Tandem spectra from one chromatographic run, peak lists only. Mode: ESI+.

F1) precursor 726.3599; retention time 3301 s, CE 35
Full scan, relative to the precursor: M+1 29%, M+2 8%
#m/e,Relative intensity
251.2433,13
431.1538,17
470.1948,17
514.2641,14
596.2670,15
609.2928,13
612.4595,14
613.5137,100
624.4288,20
627.2369,34
679.4617,30
689.6570,23
707.5308,55
717.0784,39

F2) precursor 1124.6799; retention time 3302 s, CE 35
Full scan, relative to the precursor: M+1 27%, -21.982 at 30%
#m/e,Relative intensity
863.7161,2
864.5813,2
898.5730,2
948.7690,2
994.5531,9
995.6672,6
1037.6625,4
1038.7889,3
1065.6719,100
1066.6279,94
1095.7131,4
1096.8087,2
1105.6685,24
1106.6699,23

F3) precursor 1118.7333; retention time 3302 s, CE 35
#m/e,Relative intensity
428.8615,14
499.2004,15
643.1707,14
927.3477,29
1086.5531,100
1100.1981,15

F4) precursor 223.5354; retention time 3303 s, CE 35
#m/e,Relative intensity
152.1943,4
158.9951,82
160.1472,14
161.1842,3
165.1904,3
180.0377,12
181.0369,6
186.9863,33
188.0444,29
194.9091,100
196.0457,6
196.9255,34
205.0257,28
207.1431,10

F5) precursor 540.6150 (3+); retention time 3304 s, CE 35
#m/e,Relative intensity
318.9435,4
474.8044,4
509.7676,7
512.4482,4
519.3137,6
624.4412,2
627.5638,3
681.3958,2
736.5407,100
737.4445,5
808.1580,2
809.3591,3
810.3965,3
937.6763,2

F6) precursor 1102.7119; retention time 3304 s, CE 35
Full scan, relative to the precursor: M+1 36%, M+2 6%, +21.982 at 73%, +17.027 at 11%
#m/e,Relative intensity
339.2458,7
485.2976,24
486.3003,14
607.2535,10
608.3811,6
647.3195,31
648.2988,20
665.3126,100
666.3907,55
892.3912,11
1043.4182,9
1044.4764,17
1083.5442,15
1084.5491,32

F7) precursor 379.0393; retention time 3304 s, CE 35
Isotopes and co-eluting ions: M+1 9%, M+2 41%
#m/e,Relative intensity
310.1704,47
311.0220,100

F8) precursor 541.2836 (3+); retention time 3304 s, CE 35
#m/e,Relative intensity
453.8538,1
456.1855,2
491.5468,15
497.6226,1
498.2999,3
509.8597,13
525.9777,8
529.5394,2
583.0471,6
626.2377,1
680.2288,5
736.3122,30
736.9321,100
808.2361,1

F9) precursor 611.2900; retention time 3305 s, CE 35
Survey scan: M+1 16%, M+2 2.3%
#m/e,Relative intensity
195.0759,12
196.1129,7
366.2355,12
369.1900,10
397.2264,43
398.2419,98
399.2158,17
436.2310,7
437.1732,13
448.2326,43
449.2443,100
450.1873,20
578.2859,34
579.2803,8

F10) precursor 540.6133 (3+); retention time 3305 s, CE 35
#m/e,Relative intensity
340.2032,2
463.9254,2
482.1296,2
491.9611,16
510.0986,9
518.8324,3
524.8484,5
525.7271,13
527.9077,5
666.1484,4
698.6605,15
736.2401,58
736.8922,100
1194.8295,4

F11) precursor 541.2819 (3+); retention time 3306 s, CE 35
#m/e,Relative intensity
404.9164,2
453.8112,1
482.4001,2
491.5943,12
498.0124,4
509.8840,10
525.7853,4
583.2374,2
626.2852,1
627.2493,1
680.2350,6
681.0109,1
728.3117,1
736.8995,100

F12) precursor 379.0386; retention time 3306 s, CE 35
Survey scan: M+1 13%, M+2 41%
#m/e,Relative intensity
310.1146,39
311.0295,100

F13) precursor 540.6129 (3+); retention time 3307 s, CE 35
#m/e,Relative intensity
309.1234,11
440.8325,15
448.9261,22
455.1618,21
484.7398,20
491.4185,43
492.9212,12
505.9044,21
512.2473,25
518.7684,24
519.7350,31
736.6793,100
809.5989,32
1222.2756,18

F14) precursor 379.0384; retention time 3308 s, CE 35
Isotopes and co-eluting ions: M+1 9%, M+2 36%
#m/e,Relative intensity
309.9853,32
311.0529,100

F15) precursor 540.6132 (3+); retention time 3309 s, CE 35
#m/e,Relative intensity
399.0876,3
454.0131,8
491.1916,6
497.6965,10
509.5919,13
512.5572,4
524.6968,3
525.6990,8
736.3647,100
766.7140,3
807.6214,3
886.5847,3
1037.4841,4
1137.5862,4

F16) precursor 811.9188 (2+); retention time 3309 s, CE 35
#m/e,Relative intensity
666.9615,15
680.5253,69
681.3870,13
722.8443,8
723.6130,11
736.7234,58
737.4951,100
788.7894,18
789.5598,9
794.1937,12
802.3491,8
1165.7463,12
1166.6549,13
1223.7035,8

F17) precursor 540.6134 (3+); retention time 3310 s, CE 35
#m/e,Relative intensity
155.2025,14
205.6349,25
364.3632,20
396.2668,47
397.7503,31
481.3804,41
512.1174,12
581.8577,70
736.3934,96
737.1030,100
808.7636,71
966.1408,32

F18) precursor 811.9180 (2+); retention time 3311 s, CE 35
#m/e,Relative intensity
666.2557,12
680.3197,50
681.0925,17
723.0346,15
736.8207,100
737.5131,40
788.5417,23
793.7061,9
802.1799,8
1066.5074,7
1164.5375,8
1165.5480,19
1166.5618,6
1222.6370,7

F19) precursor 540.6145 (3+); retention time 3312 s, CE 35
#m/e,Relative intensity
365.8989,40
406.4736,69
473.0452,48
482.7744,75
485.2503,82
496.4700,51
497.3823,39
506.0616,67
507.0280,49
522.5870,58
584.3911,39
736.4536,100
808.3937,46
882.5223,60

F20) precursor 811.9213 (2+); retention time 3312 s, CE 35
#m/e,Relative intensity
666.2377,12
680.2266,55
680.9229,19
722.8528,13
736.7504,100
737.5649,51
788.4257,18
789.0798,11
794.0818,10
802.2432,10
1066.5427,8
1164.5809,9
1165.5476,22
1222.5707,8

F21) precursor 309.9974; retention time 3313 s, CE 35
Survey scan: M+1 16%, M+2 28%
#m/e,Relative intensity
175.0324,3
176.9571,5
201.9230,9
204.0330,17
208.0353,5
209.0999,6
210.1852,3
239.9992,4
244.0926,28
245.1266,6
246.0538,57
247.1207,8
267.9937,64
281.9811,100

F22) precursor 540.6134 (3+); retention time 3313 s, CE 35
#m/e,Relative intensity
345.1177,23
474.7907,21
482.8934,21
495.2214,16
506.1077,19
509.7404,37
522.0757,20
583.9163,18
670.8354,48
679.7650,28
680.6166,15
732.1147,27
736.2231,100
796.3917,33

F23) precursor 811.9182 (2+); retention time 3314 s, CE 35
#m/e,Relative intensity
666.7192,12
680.2670,47
681.0319,21
723.2065,15
736.8010,100
737.5090,46
788.5911,22
793.6707,9
802.2217,7
1066.5400,8
1164.5692,8
1165.5197,20
1166.5664,7
1222.6074,8

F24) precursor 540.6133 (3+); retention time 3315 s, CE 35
#m/e,Relative intensity
195.0285,21
232.4420,9
281.8989,28
463.8198,23
482.9443,100
489.0416,13
505.2578,35
512.6160,8
523.1139,23
525.0380,56
643.5481,12

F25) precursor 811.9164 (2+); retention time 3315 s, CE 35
#m/e,Relative intensity
666.2049,10
667.0117,6
680.1926,35
680.9355,19
722.9874,13
728.0578,5
737.0158,100
737.9119,11
788.5968,15
794.0844,8
802.6592,7
1164.5078,6
1165.5616,15
1222.5862,6

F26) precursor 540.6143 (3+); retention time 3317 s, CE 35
#m/e,Relative intensity
237.0034,9
295.4860,6
326.4799,6
473.1384,7
486.3019,25
491.2672,17
512.2189,14
522.4554,15
581.3047,13
672.0383,43
677.7045,18
680.4832,7
736.3723,100
1048.5840,24

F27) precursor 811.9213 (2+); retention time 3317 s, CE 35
#m/e,Relative intensity
666.5842,14
680.2586,48
681.0380,24
723.0388,19
736.8109,100
737.5140,51
788.5804,25
794.0837,8
802.5795,7
1066.5485,7
1164.5476,8
1165.6033,18
1166.6100,8
1222.5607,10

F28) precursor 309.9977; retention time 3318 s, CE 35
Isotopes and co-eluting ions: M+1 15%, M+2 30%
#m/e,Relative intensity
175.0203,3
177.0465,5
201.9640,9
203.9570,18
208.1117,5
209.1479,6
210.0506,2
211.0757,3
244.0595,26
245.1772,6
246.0634,52
247.0679,8
268.0037,54
281.9780,100

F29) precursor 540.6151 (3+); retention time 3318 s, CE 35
#m/e,Relative intensity
262.9721,14
395.7358,33
434.4702,7
448.0058,86
464.3906,22
497.3322,62
498.6899,89
505.3467,41
510.3110,9
512.6501,14
522.0889,100
573.7067,41
626.2309,28
808.6580,35

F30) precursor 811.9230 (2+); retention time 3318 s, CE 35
#m/e,Relative intensity
666.2490,14
680.2326,47
680.9846,24
723.0425,16
736.7965,100
737.5172,53
788.5348,27
794.0731,8
802.2271,8
1066.5199,8
1164.5930,8
1165.4993,19
1166.5735,8
1222.5859,8

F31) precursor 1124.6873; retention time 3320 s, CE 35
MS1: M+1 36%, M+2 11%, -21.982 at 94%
#m/e,Relative intensity
863.4839,2
864.5490,2
899.6411,2
994.6324,6
995.7272,7
1037.6481,2
1038.6740,4
1062.7903,2
1065.6921,80
1066.6708,100
1095.6681,2
1096.7325,4
1105.7186,18
1106.7583,26

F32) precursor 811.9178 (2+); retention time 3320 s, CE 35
#m/e,Relative intensity
666.3117,9
680.3063,45
681.0794,13
722.8609,12
736.4448,18
737.0594,100
737.9981,6
788.3173,17
789.0193,11
793.8741,12
1164.5928,8
1165.5590,16
1166.5548,8
1222.5464,7

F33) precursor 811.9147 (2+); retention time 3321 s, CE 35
#m/e,Relative intensity
666.2286,8
667.0716,7
680.4943,45
681.4096,5
722.7920,7
737.0392,100
737.9634,15
788.2979,9
788.9058,8
793.8904,5
1164.5260,6
1165.5748,13
1166.6101,7
1222.5997,5

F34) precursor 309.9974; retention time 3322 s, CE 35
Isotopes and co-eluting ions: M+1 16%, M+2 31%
#m/e,Relative intensity
177.1146,5
180.1605,2
202.0827,9
204.0261,20
208.0678,5
209.0774,6
210.1527,3
210.9890,3
240.0603,4
244.0006,23
246.0057,62
247.0649,11
268.0163,50
281.9837,100

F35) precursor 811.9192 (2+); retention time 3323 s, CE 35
#m/e,Relative intensity
666.6089,13
680.2687,45
681.0417,20
722.9127,13
736.8001,100
737.5182,41
788.5482,25
794.0429,9
802.3217,7
1066.5238,8
1164.5659,8
1165.5747,18
1166.5625,7
1222.6123,8

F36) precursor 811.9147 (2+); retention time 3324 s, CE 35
#m/e,Relative intensity
666.1909,9
680.2628,34
681.0252,16
722.8455,8
723.5571,6
736.9661,100
737.9632,10
788.3351,12
789.0500,7
793.6105,9
802.2287,7
1164.5776,6
1165.5526,13
1166.6133,7

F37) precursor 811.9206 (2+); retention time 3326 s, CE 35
#m/e,Relative intensity
666.6332,16
680.1080,39
680.9412,58
723.2173,24
728.4950,10
736.6990,88
737.3828,100
738.0355,31
788.2460,10
789.0840,28
793.7325,12
794.4811,10
1165.5251,18
1166.5718,18

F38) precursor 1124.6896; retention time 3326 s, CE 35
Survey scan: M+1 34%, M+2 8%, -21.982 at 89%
#m/e,Relative intensity
863.5399,2
864.5571,2
994.5757,8
995.7211,6
1037.7249,3
1038.7974,3
1062.8102,2
1065.6938,100
1066.6384,88
1067.6897,2
1095.6522,3
1096.6882,3
1105.6855,22
1106.6570,25

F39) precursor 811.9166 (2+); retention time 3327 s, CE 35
#m/e,Relative intensity
666.1298,9
667.0712,5
680.2049,30
680.9808,23
722.8417,7
723.5690,7
737.0113,100
738.0022,8
788.6030,16
793.7103,6
794.5649,5
1164.5635,6
1165.5876,13
1166.6027,6

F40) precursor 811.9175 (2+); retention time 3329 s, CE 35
#m/e,Relative intensity
666.1738,10
667.1499,11
680.5584,54
681.3928,10
722.7460,6
723.4226,9
736.5034,22
737.1984,100
737.9985,24
788.7413,16
794.3043,6
1165.6073,13
1166.6116,12
1223.6292,7

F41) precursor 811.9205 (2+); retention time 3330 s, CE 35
#m/e,Relative intensity
666.2775,8
680.4272,49
722.8387,10
723.5689,4
737.0151,100
738.0235,6
788.5338,20
793.6917,7
802.3151,5
1066.5398,6
1164.6135,7
1165.6138,13
1166.5852,5
1222.6188,6

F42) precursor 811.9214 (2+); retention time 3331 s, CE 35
#m/e,Relative intensity
666.2454,9
680.2525,49
681.0371,21
722.7476,12
736.7732,100
737.5300,39
788.5709,25
793.7048,11
802.1776,9
1066.5302,7
1164.5024,8
1165.5676,21
1166.5884,6
1222.5699,8

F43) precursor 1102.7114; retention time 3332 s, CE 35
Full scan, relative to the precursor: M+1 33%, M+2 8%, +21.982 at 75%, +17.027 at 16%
#m/e,Relative intensity
485.2792,22
486.2032,16
607.3844,8
647.2357,26
648.3115,15
665.2675,100
666.3577,55
891.4481,5
892.3441,12
971.5348,6
1043.4790,13
1044.4865,22
1083.5220,12
1084.5735,29

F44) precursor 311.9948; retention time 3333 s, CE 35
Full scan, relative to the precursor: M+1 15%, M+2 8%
#m/e,Relative intensity
176.9639,6
203.9758,20
206.0428,8
209.0930,3
210.0940,5
211.0906,6
245.1056,4
246.0910,63
247.2003,16
248.0944,30
249.1656,3
269.8977,56
283.0870,16
283.9960,100

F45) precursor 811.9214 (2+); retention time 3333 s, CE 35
#m/e,Relative intensity
666.2839,11
680.2413,44
681.0206,24
722.8873,10
736.7538,100
737.5612,57
788.6016,24
794.0717,7
802.2451,8
1066.5022,7
1164.6150,9
1165.5593,19
1166.5551,10
1222.5425,7

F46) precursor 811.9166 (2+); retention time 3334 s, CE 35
#m/e,Relative intensity
666.2551,13
680.3878,63
681.4678,7
722.8755,13
723.6620,6
736.8004,100
737.5325,48
788.5627,25
793.7446,11
802.2722,9
1164.5417,7
1165.5796,18
1166.5850,8
1222.6255,8

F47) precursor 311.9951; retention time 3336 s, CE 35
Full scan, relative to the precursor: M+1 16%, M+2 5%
#m/e,Relative intensity
177.0023,5
179.0895,4
182.1615,3
204.0009,21
206.1029,11
210.0968,6
211.1494,6
246.0196,54
247.2034,9
248.0967,27
249.1407,3
269.9234,52
282.9431,5
283.9962,100

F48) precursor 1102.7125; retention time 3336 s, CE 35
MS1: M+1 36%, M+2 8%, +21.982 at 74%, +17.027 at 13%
#m/e,Relative intensity
339.1851,6
485.3472,23
486.2441,16
607.2386,11
647.2692,29
648.2673,16
665.2585,100
666.2711,33
891.3789,7
892.3796,10
1043.3766,15
1044.4956,9
1083.5559,20
1084.5112,21

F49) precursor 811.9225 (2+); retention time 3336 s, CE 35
#m/e,Relative intensity
666.2269,13
680.2884,45
681.0353,21
722.8223,11
736.8086,100
737.5466,46
788.3846,17
789.0546,13
793.7076,11
802.2062,10
1164.5510,7
1165.5745,18
1166.5730,8
1222.6267,9

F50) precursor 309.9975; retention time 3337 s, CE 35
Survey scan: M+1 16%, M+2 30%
#m/e,Relative intensity
174.9925,3
177.0628,4
180.1182,4
201.9790,11
203.9902,24
209.1635,7
211.1417,4
224.9540,3
244.0331,25
245.1057,5
246.0377,55
247.1494,10
267.9214,58
282.0875,100

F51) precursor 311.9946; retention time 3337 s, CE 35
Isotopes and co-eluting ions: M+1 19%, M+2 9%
#m/e,Relative intensity
177.0135,5
203.9506,20
206.1049,8
209.1574,4
210.1953,6
211.1868,6
245.0209,4
246.0750,60
247.0785,19
248.0893,31
269.2731,9
270.0005,54
283.0764,21
283.9970,100

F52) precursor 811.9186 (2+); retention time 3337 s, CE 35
#m/e,Relative intensity
666.2414,10
680.2892,43
680.9188,14
723.0407,16
736.8683,100
737.5597,32
788.5867,22
793.6853,10
802.4773,5
1066.4790,7
1164.5391,7
1165.5828,18
1166.5962,6
1222.6208,6

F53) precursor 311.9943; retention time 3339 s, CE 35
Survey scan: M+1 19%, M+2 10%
#m/e,Relative intensity
177.0173,6
203.9849,21
206.0648,10
209.1404,4
210.1223,8
211.2028,8
245.1186,7
246.0421,54
247.0916,17
248.0457,30
249.1928,4
269.8770,54
282.9909,16
284.0551,100

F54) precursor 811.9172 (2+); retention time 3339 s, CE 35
#m/e,Relative intensity
666.2728,8
680.3257,40
681.0779,12
722.7966,8
736.9787,100
737.9996,7
788.5273,19
793.7226,8
802.2099,7
1066.5209,5
1164.5300,6
1165.5491,15
1166.5198,5
1222.6554,5

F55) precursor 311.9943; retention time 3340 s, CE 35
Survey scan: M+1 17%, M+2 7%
#m/e,Relative intensity
177.0669,7
203.9230,22
206.0703,9
210.1190,6
211.1267,7
245.2579,8
246.0981,55
247.1213,16
248.0774,31
249.1417,4
269.1059,6
270.0204,55
283.0788,16
283.9850,100

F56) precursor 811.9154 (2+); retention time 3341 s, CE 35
#m/e,Relative intensity
666.2134,8
680.1825,31
680.8282,36
681.5010,13
723.1231,19
736.7582,50
737.5297,100
788.7587,26
794.0446,15
802.4182,7
1066.5847,7
1165.5087,14
1166.4868,17
1223.6605,7

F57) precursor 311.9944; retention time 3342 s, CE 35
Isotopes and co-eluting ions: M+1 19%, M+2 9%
#m/e,Relative intensity
177.0807,5
204.0654,18
206.0177,8
210.0600,5
211.0862,6
245.1580,6
246.0305,53
247.1779,17
248.1096,29
249.1535,4
269.1740,6
270.0548,50
283.1494,17
283.9870,100

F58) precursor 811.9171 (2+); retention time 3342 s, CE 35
#m/e,Relative intensity
666.4902,18
680.2531,48
681.0698,23
722.8106,12
736.8544,100
737.5670,34
788.3643,15
789.0556,11
793.7264,11
802.2520,8
1164.6562,9
1165.5696,16
1166.5583,9
1222.5697,8

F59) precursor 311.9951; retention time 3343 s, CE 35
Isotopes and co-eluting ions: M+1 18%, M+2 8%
#m/e,Relative intensity
177.0765,5
203.9775,20
206.0838,9
208.0925,2
209.0923,3
209.9569,3
211.1445,5
246.0414,59
247.0947,12
248.0095,28
249.0693,3
269.8725,59
282.9525,6
284.0132,100

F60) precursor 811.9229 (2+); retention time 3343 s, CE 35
#m/e,Relative intensity
667.0134,6
679.8307,6
680.5060,40
722.7982,7
723.5155,6
736.9484,100
737.9815,13
788.3729,13
789.0840,11
802.1828,7
1066.5703,6
1164.7152,7
1165.6285,13
1166.5894,6

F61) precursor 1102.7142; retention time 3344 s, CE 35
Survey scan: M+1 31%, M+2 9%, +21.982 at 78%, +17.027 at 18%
#m/e,Relative intensity
339.2572,6
485.2557,16
486.2067,12
607.3661,11
647.3402,30
648.3995,12
665.2806,100
666.2877,28
891.3469,7
892.3428,10
1043.4147,16
1044.4503,8
1083.6340,23
1084.6367,17

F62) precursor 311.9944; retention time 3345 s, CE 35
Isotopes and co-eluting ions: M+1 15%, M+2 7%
#m/e,Relative intensity
177.0026,5
203.9303,19
206.0461,10
208.1755,4
210.0941,5
211.1305,5
245.1801,5
246.0489,60
247.0261,14
248.0212,29
249.1605,5
269.9872,54
283.2125,13
284.0196,100

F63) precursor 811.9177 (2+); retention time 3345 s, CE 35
#m/e,Relative intensity
666.5538,16
680.2816,50
681.0340,22
723.2227,14
736.8035,100
737.5083,52
788.6000,23
793.6896,9
802.2001,8
1066.4851,8
1164.5468,9
1165.5505,20
1166.5837,9
1222.6130,7

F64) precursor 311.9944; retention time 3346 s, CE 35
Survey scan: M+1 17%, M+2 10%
#m/e,Relative intensity
177.1384,5
204.0674,17
206.1198,9
209.0626,4
210.0742,4
211.0666,5
245.1477,3
246.0735,54
247.0706,14
248.0779,31
249.1010,4
269.9222,54
283.0128,10
283.9786,100

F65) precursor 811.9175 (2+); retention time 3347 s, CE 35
#m/e,Relative intensity
666.3518,14
680.2775,49
681.0408,23
723.1874,14
736.7819,100
737.5292,50
788.6246,28
793.7060,10
802.5712,6
1066.5828,8
1164.5400,8
1165.6084,20
1166.6174,8
1222.5836,7

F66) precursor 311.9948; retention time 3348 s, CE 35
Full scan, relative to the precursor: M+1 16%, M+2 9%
#m/e,Relative intensity
176.9547,7
204.0103,21
206.0910,10
209.1066,4
210.1084,6
211.2241,7
245.1774,5
246.1244,65
247.0922,16
248.0651,33
249.0900,4
269.8592,58
283.2278,17
284.0391,100

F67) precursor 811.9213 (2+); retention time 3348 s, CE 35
#m/e,Relative intensity
666.2348,15
680.2411,46
681.0274,18
722.8814,14
736.8036,100
737.5243,49
788.5078,23
793.7452,9
802.2174,9
1066.4677,7
1164.4863,7
1165.5033,19
1166.5857,7
1222.5889,6

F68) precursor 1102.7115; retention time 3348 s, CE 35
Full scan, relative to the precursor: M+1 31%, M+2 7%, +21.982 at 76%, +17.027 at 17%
#m/e,Relative intensity
339.1120,7
485.2927,16
486.1771,16
504.1817,6
607.3015,9
647.2623,24
648.3567,16
665.2838,100
666.2678,45
892.3517,12
1043.4954,12
1044.3683,16
1083.5336,18
1084.5410,31

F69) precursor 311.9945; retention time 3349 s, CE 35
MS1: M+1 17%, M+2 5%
#m/e,Relative intensity
177.1274,7
203.9498,19
206.0139,9
209.1256,5
210.1249,5
211.1568,6
245.1796,5
246.0916,56
247.1108,18
248.0969,33
269.3079,9
270.0052,48
283.1575,18
283.9711,100

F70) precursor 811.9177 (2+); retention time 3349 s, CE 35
#m/e,Relative intensity
666.2016,11
680.2362,46
681.0210,20
722.8135,10
723.4423,7
736.7928,100
737.5238,47
788.6208,23
793.5837,11
1066.5177,8
1164.6550,9
1165.5797,17
1166.5837,9
1222.6123,8

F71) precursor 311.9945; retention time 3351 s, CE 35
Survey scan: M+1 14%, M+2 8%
#m/e,Relative intensity
177.0944,5
203.9612,20
206.1279,10
209.1826,5
210.1233,6
211.1993,6
245.0506,5
246.0523,68
247.1339,17
248.0656,34
269.2680,7
269.9850,53
283.2583,21
284.0044,100

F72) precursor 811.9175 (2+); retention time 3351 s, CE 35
#m/e,Relative intensity
666.3174,13
680.2510,53
681.0436,21
722.9304,15
736.7948,100
737.5015,50
788.5699,29
794.0768,9
802.0406,7
1066.4656,11
1164.4679,7
1165.5406,19
1166.4890,9
1222.5789,10

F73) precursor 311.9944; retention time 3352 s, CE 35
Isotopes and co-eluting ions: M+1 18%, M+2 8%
#m/e,Relative intensity
177.0824,6
178.9971,3
203.9070,23
205.9598,9
210.0611,7
211.1801,6
245.2714,6
246.0501,58
247.0959,16
248.0193,29
269.0755,5
269.9302,51
283.2564,17
284.0802,100

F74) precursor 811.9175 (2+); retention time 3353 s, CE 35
#m/e,Relative intensity
666.2582,6
680.2433,33
681.0157,15
722.9986,12
736.9943,100
738.0315,9
788.6385,15
794.0573,5
802.1932,5
1066.5045,6
1164.5812,5
1165.5502,12
1166.6091,6
1222.5083,5

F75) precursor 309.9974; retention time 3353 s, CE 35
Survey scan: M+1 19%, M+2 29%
#m/e,Relative intensity
175.0297,2
176.9896,7
201.9950,8
204.0220,14
208.1508,4
209.1451,6
210.1406,3
211.1465,2
244.0386,24
245.1024,7
246.0684,57
247.1608,7
267.9825,50
281.9707,100

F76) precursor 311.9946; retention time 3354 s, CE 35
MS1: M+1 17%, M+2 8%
#m/e,Relative intensity
177.0977,6
203.9723,20
206.0010,10
210.1790,7
211.0991,6
245.0184,4
246.0424,59
247.0665,14
248.0604,30
249.1287,4
269.1834,4
269.9890,52
283.1028,13
283.9989,100

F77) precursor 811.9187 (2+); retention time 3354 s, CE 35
#m/e,Relative intensity
666.1785,15
667.0099,6
680.4730,63
722.9850,17
736.7242,100
737.4955,58
788.7029,27
793.6387,8
802.3984,14
1066.5447,6
1164.6639,10
1165.5707,18
1166.4779,12
1222.5684,7

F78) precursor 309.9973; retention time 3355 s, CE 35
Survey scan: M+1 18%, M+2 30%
#m/e,Relative intensity
175.0277,3
177.0752,5
202.0076,8
204.0539,19
208.0566,6
209.1586,8
210.1628,3
211.1354,3
244.0214,29
245.2013,8
246.0491,55
247.1169,7
267.9876,55
281.9901,100

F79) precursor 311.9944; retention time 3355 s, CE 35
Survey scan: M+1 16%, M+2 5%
#m/e,Relative intensity
177.0829,6
179.1127,3
203.9581,16
206.0706,10
209.0878,3
210.0539,5
211.0988,5
246.0642,57
247.0651,11
248.0149,32
249.0163,4
269.9863,61
283.3090,11
284.0063,100

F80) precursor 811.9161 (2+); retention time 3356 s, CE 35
#m/e,Relative intensity
666.2912,8
680.2110,31
680.9988,18
722.8389,9
736.9695,100
737.9855,8
788.3387,11
789.0825,11
793.5560,6
1066.4960,6
1164.5312,5
1165.5952,13
1166.6445,5
1222.6013,4

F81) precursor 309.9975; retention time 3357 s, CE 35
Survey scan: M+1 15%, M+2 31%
#m/e,Relative intensity
175.0630,3
177.1455,4
201.9720,9
203.9273,15
208.1120,3
209.1754,5
211.1843,4
240.0238,3
244.0485,24
245.1337,7
246.1036,53
247.1298,9
267.9382,48
282.0122,100

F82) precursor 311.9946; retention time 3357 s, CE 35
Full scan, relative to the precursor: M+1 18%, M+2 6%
#m/e,Relative intensity
177.0470,7
204.0373,18
206.0823,10
209.1273,4
210.0690,6
211.1733,7
245.2125,8
246.0638,66
247.0815,20
248.0756,31
249.1277,4
269.8865,61
283.1702,24
283.9672,100

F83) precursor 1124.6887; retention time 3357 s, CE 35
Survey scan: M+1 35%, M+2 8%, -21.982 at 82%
#m/e,Relative intensity
863.5325,3
899.4762,2
994.5867,7
995.6770,7
1037.7303,4
1038.7029,3
1062.7574,2
1065.6489,84
1066.5906,100
1067.4611,2
1095.6260,2
1096.6316,3
1105.6462,18
1106.6438,23

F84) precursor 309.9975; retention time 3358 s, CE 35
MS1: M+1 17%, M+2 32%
#m/e,Relative intensity
175.0631,4
177.0168,7
202.0603,11
203.9989,19
208.0738,5
209.1571,8
210.1313,4
211.1773,3
244.0820,35
245.0818,7
246.0757,63
247.1393,9
267.9443,58
282.1243,100

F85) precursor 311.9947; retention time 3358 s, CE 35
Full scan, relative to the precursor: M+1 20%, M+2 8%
#m/e,Relative intensity
177.0002,6
204.0400,18
206.0817,7
210.0909,5
211.0939,6
245.1166,6
246.0665,55
247.0918,17
248.0526,28
249.1417,5
269.1700,8
269.9741,47
283.0244,16
284.0546,100

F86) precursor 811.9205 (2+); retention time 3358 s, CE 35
#m/e,Relative intensity
666.3033,14
680.2848,49
681.0449,21
723.1534,13
728.1304,7
736.8115,100
737.5093,44
788.5521,23
794.0839,9
802.1756,9
1164.5234,8
1165.5697,19
1166.6335,7
1222.6700,8

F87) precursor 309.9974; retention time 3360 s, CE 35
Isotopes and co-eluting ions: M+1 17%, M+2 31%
#m/e,Relative intensity
174.9972,3
177.0038,4
180.1249,2
202.0566,9
204.0623,20
208.0644,4
209.1617,7
211.2391,3
244.0836,29
245.1779,9
246.0667,57
247.0873,8
267.9592,54
281.9993,100

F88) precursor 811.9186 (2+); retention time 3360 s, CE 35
#m/e,Relative intensity
666.5734,23
680.2115,38
680.8488,54
681.5285,10
723.5172,12
736.8703,96
737.5224,100
789.0483,36
794.5934,11
1164.7334,10
1165.6505,16
1166.5576,25
1222.5337,8
1223.4985,13

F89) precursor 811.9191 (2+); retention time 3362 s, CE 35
#m/e,Relative intensity
666.2282,10
680.3956,46
722.8428,10
736.9754,100
737.9100,10
788.3434,14
789.0441,9
794.0292,7
802.1720,6
1066.5732,6
1164.6393,7
1165.5682,15
1166.5676,6
1222.5518,6

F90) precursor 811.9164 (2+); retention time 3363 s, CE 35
#m/e,Relative intensity
666.2573,15
680.2804,45
680.9041,16
723.0025,19
736.8026,100
737.5128,47
788.5873,22
794.0265,8
802.2319,8
1066.5487,9
1164.5638,9
1165.6089,20
1166.6436,7
1222.5508,7

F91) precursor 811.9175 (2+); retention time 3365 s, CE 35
#m/e,Relative intensity
666.2745,16
667.0720,8
680.2114,47
680.9787,33
723.0808,23
736.7819,100
737.4545,89
788.6570,23
794.1213,11
1066.5419,9
1164.5579,10
1165.5330,24
1166.5773,11
1222.5046,9

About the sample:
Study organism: Brassica oleracea var. capitata
Mass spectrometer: LTQ-FT (Thermo Fisher Scientific)
This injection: tissue: leaf; cultivar: Kinkei201gou; organism: Brassica oleracea var. capitata
Project: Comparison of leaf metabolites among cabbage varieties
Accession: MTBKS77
